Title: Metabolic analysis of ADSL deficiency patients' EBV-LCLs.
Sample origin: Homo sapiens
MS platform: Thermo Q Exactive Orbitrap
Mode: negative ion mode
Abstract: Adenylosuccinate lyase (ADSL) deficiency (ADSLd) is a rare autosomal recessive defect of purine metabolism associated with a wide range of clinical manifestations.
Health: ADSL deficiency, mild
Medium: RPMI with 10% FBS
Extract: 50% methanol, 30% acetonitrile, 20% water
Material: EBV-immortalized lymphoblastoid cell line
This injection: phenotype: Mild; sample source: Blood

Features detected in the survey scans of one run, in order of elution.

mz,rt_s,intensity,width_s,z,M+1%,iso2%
111.009,1384,4.7e4,81,-,-,-
129.056,1387,4.0e5,114,-,-,-
114.936,1395,7.5e4,19,-,-,-
123.902,1396,5.5e5,5,-,-,-
76.970,1401,1.8e5,23,-,-,-
219.210,1401,5.2e4,69,-,-,-
123.902,1402,5.2e5,6,-,-,-
219.161,1403,4.5e4,11,-,-,-
80.917,1405,2.5e5,42,-,-,-
94.993,1405,1.6e5,15,-,-,-
373.885,1407,4.6e4,28,-,-,-
123.902,1412,5.4e5,5,-,-,-
450.842,1412,5.3e4,29,-,-,-
219.143,1417,5.0e4,33,-,-,-
123.902,1419,5.2e5,9,-,-,-
125.900,1421,1.9e5,20,-,-,-
85.030,1422,3.4e5,121,-,-,-
129.092,1425,5.2e5,9,-,-,-
114.936,1428,9.5e4,24,-,-,-
103.999,1431,2.8e5,72,-,-,-
125.900,1431,1.9e5,11,-,-,-
114.936,1431,6.9e4,14,-,-,-
125.900,1440,2.2e5,11,-,-,-
85.030,1445,3.2e5,29,-,-,-
123.902,1447,5.5e5,39,-,-,-
76.970,1448,1.7e5,36,-,-,-
122.994,1453,4.8e4,9,-,-,-
125.900,1456,2.2e5,18,-,-,-
198.865,1456,6.1e4,182,-,-,-
114.936,1464,8.9e4,13,-,-,-
219.208,1464,5.2e4,34,-,-,-
123.902,1467,5.2e5,15,-,-,-
103.999,1468,3.2e5,47,-,-,-
125.900,1472,1.7e5,14,-,-,-
116.900,1473,4.8e4,32,-,-,-
85.030,1476,3.3e5,20,-,-,-
114.936,1480,8.4e4,10,-,-,-
125.900,1484,1.7e5,11,-,-,-
298.047,1484,4.8e4,36,-,-,-
123.902,1485,5.1e5,9,-,-,-
85.030,1487,3.2e5,10,-,-,-
94.993,1489,7.7e4,14,-,-,-
123.902,1490,5.3e5,8,-,-,-
103.999,1490,3.7e5,18,-,-,-
96.960,1491,2.4e5,5,-,-,-
